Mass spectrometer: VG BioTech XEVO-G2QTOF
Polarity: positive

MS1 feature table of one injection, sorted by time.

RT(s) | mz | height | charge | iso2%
673 | 155.108 | 3.4e2 | - | -
674 | 563.549 | 3.4e2 | - | -
674 | 635.400 | 3.5e2 | - | -
674 | 247.243 | 3.4e2 | - | -
674 | 172.135 | 2.7e2 | - | -
675 | 170.096 | 5.7e2 | - | -
675 | 289.141 | 3.7e2 | - | -
675 | 354.282 | 3.2e2 | - | -
675 | 102.127 | 3.9e2 | - | -
675 | 182.190 | 4.9e2 | - | -
675 | 284.292 | 2.7e2 | - | -
675 | 377.325 | 4.1e2 | - | -
676 | 375.219 | 5.5e2 | - | -
676 | 558.089 | 4.6e2 | - | -
676 | 149.022 | 4.5e2 | - | -
676 | 104.106 | 2.9e2 | - | -
676 | 438.374 | 3.8e2 | - | -
676 | 249.205 | 3.5e2 | - | -
676 | 130.160 | 3.4e2 | - | -
676 | 158.097 | 2.7e2 | - | -
676 | 635.413 | 6.3e2 | - | -
676 | 245.118 | 4.0e2 | - | -
676 | 631.227 | 3.0e2 | - | -
676 | 723.473 | 3.8e2 | - | -
676 | 280.097 | 3.2e2 | - | -
676 | 245.114 | 4.2e2 | - | -
676 | 637.264 | 2.6e2 | - | -
676 | 355.287 | 2.9e2 | - | -
676 | 130.157 | 2.7e2 | - | -
677 | 614.480 | 4.1e2 | 1 | -
677 | 547.375 | 3.0e2 | - | -
677 | 594.275 | 5.4e2 | - | -
677 | 592.272 | 4.9e2 | - | -
677 | 217.105 | 3.9e2 | - | -
677 | 103.956 | 2.7e2 | - | -
677 | 354.286 | 3.4e2 | - | -
677 | 102.130 | 2.9e2 | - | -
677 | 560.091 | 3.4e2 | - | -
677 | 659.238 | 3.2e2 | - | -
677 | 538.163 | 5.3e2 | - | -
677 | 102.089 | 2.7e2 | - | -
677 | 112.087 | 5.9e2 | - | -
677 | 215.128 | 4.3e2 | - | -
677 | 289.143 | 5.6e2 | - | -
677 | 537.172 | 5.1e2 | - | -
678 | 171.146 | 3.6e2 | - | -
678 | 570.466 | 3.6e2 | - | -
678 | 487.355 | 3.3e2 | - | -
678 | 359.244 | 2.7e2 | - | -
678 | 130.157 | 2.9e2 | - | -
678 | 399.308 | 5.9e2 | - | -
678 | 289.139 | 3.7e2 | - | -
678 | 460.310 | 3.2e2 | - | -
678 | 482.399 | 3.3e2 | - | -
678 | 767.494 | 3.6e2 | 1 | -
678 | 187.126 | 3.3e2 | - | -
678 | 570.448 | 2.8e2 | - | -
679 | 280.095 | 2.8e2 | - | -
679 | 377.324 | 2.7e2 | - | -
679 | 723.471 | 3.5e2 | - | -
679 | 270.285 | 2.7e2 | - | -
679 | 115.086 | 3.7e2 | - | -
679 | 271.276 | 3.2e2 | - | -
679 | 289.148 | 3.9e2 | - | -
679 | 170.099 | 2.8e2 | - | -
679 | 217.106 | 4.9e2 | - | -
679 | 548.358 | 3.0e2 | - | -
679 | 371.254 | 6.1e2 | 1 | -
679 | 570.455 | 4.1e2 | - | -
679 | 391.283 | 2.7e2 | - | -
680 | 233.078 | 4.4e2 | - | -
680 | 232.013 | 3.2e2 | - | -
680 | 399.311 | 5.1e2 | - | -
680 | 270.279 | 2.9e2 | - | -
680 | 102.128 | 3.3e2 | - | -
680 | 355.285 | 3.2e2 | - | -
680 | 429.240 | 3.0e2 | - | -
680 | 614.492 | 3.0e2 | - | -
680 | 460.300 | 2.7e2 | - | -
680 | 591.393 | 5.6e2 | - | -
681 | 482.406 | 4.0e2 | - | -
681 | 680.447 | 2.7e2 | - | -
681 | 231.098 | 4.1e2 | - | -
681 | 289.141 | 4.0e2 | - | -
681 | 504.336 | 2.9e2 | - | -
681 | 104.107 | 3.4e2 | - | -
681 | 526.437 | 3.0e2 | - | -
681 | 599.407 | 5.8e2 | 1 | -
681 | 130.158 | 3.4e2 | - | -
681 | 287.157 | 4.4e2 | - | -
681 | 287.169 | 3.9e2 | - | -
681 | 723.471 | 3.8e2 | - | -
681 | 429.232 | 2.9e2 | - | -
681 | 479.274 | 4.6e2 | - | -
682 | 215.121 | 3.0e2 | - | -
682 | 693.454 | 2.9e2 | - | -
682 | 661.411 | 5.6e2 | - | -
682 | 170.096 | 4.0e2 | - | -
682 | 229.137 | 3.4e2 | - | -
682 | 591.392 | 6.2e2 | - | -
682 | 438.374 | 3.1e2 | - | -
682 | 614.480 | 2.7e2 | - | -
682 | 547.366 | 6.3e2 | - | -
682 | 359.236 | 2.8e2 | - | -
683 | 371.259 | 5.3e2 | - | -
683 | 215.126 | 6.2e2 | - | -
683 | 385.353 | 2.8e2 | - | -
683 | 547.359 | 6.3e2 | - | -
683 | 723.467 | 4.4e2 | - | -
683 | 146.983 | 4.0e2 | - | -
683 | 570.451 | 3.8e2 | - | -
683 | 371.254 | 5.7e2 | 1 | -
683 | 591.393 | 5.3e2 | - | -
683 | 289.137 | 4.0e2 | - | -
683 | 130.160 | 4.1e2 | - | -
683 | 429.303 | 4.0e2 | - | -
683 | 517.348 | 3.2e2 | 1 | -
684 | 279.100 | 5.1e2 | - | -
684 | 460.310 | 2.9e2 | - | -
684 | 170.093 | 3.4e2 | - | -
684 | 443.339 | 3.0e2 | - | -
684 | 459.301 | 5.1e2 | - | -
684 | 233.079 | 5.1e2 | - | -
684 | 429.293 | 3.6e2 | 1 | -
684 | 182.190 | 4.5e2 | - | -
684 | 473.321 | 4.0e2 | - | -
684 | 279.089 | 3.8e2 | - | -
684 | 635.410 | 4.3e2 | - | -
684 | 443.329 | 3.5e2 | - | -
684 | 369.296 | 3.3e2 | - | -
684 | 459.308 | 6.2e2 | - | -
684 | 429.297 | 4.2e2 | - | -
684 | 217.104 | 3.7e2 | - | -
684 | 231.096 | 3.6e2 | - | -
684 | 385.269 | 6.5e2 | - | -
684 | 407.334 | 3.0e2 | - | -
685 | 424.309 | 5.7e2 | - | -
685 | 170.097 | 4.3e2 | - | -
685 | 174.125 | 4.7e2 | - | -
685 | 158.095 | 4.2e2 | - | -
685 | 139.915 | 3.3e2 | - | -
685 | 526.435 | 3.2e2 | - | -
685 | 289.142 | 5.6e2 | - | -
685 | 339.351 | 3.4e2 | - | -
685 | 102.130 | 2.7e2 | - | -
685 | 327.195 | 2.7e2 | - | -
685 | 385.280 | 2.7e2 | - | -
685 | 217.108 | 3.0e2 | - | -
685 | 548.365 | 2.6e2 | - | -
685 | 102.127 | 3.0e2 | - | -
685 | 391.286 | 2.8e2 | - | -
686 | 146.978 | 4.6e2 | - | -
686 | 384.345 | 4.3e2 | - | -
686 | 115.085 | 2.9e2 | - | -
686 | 526.425 | 2.7e2 | - | -
686 | 503.331 | 5.9e2 | - | -
686 | 339.347 | 3.0e2 | - | -
686 | 591.392 | 4.9e2 | 1 | -
686 | 170.097 | 4.4e2 | - | -
686 | 289.139 | 5.8e2 | 1 | -
686 | 429.244 | 5.8e2 | - | -
686 | 547.365 | 3.8e2 | - | -
686 | 723.457 | 2.7e2 | - | -
686 | 429.238 | 5.6e2 | - | -
686 | 112.087 | 5.2e2 | - | -
686 | 482.406 | 2.7e2 | - | -
686 | 415.284 | 3.7e2 | - | -
686 | 459.299 | 3.3e2 | - | -
687 | 139.915 | 2.7e2 | - | -
687 | 371.253 | 3.2e2 | - | -
687 | 146.980 | 5.4e2 | - | -
687 | 187.127 | 2.8e2 | - | -
687 | 479.283 | 2.7e2 | - | -
687 | 384.350 | 3.4e2 | - | -
687 | 215.124 | 3.2e2 | - | -
687 | 547.354 | 2.9e2 | - | -
687 | 122.924 | 3.0e2 | - | -
688 | 233.079 | 5.2e2 | - | -
688 | 406.326 | 3.6e2 | - | -
688 | 479.276 | 3.2e2 | - | -
688 | 423.302 | 5.4e2 | - | -
688 | 289.139 | 5.2e2 | - | -
688 | 104.107 | 4.3e2 | - | -
688 | 229.141 | 6.0e2 | - | -
688 | 158.097 | 3.0e2 | - | -
688 | 171.149 | 5.4e2 | - | -
688 | 649.124 | 2.8e2 | - | -
689 | 231.098 | 4.9e2 | - | -
689 | 146.983 | 3.6e2 | - | -
689 | 182.191 | 4.8e2 | - | -
689 | 233.079 | 4.7e2 | - | -
689 | 130.159 | 3.6e2 | - | -
689 | 139.915 | 3.2e2 | - | -
690 | 371.254 | 3.5e2 | - | -
690 | 289.143 | 4.9e2 | - | -
690 | 354.283 | 2.7e2 | - | -
690 | 279.101 | 2.9e2 | - | -
690 | 245.117 | 6.5e2 | - | -
690 | 233.075 | 3.4e2 | - | -
690 | 170.099 | 3.2e2 | - | -
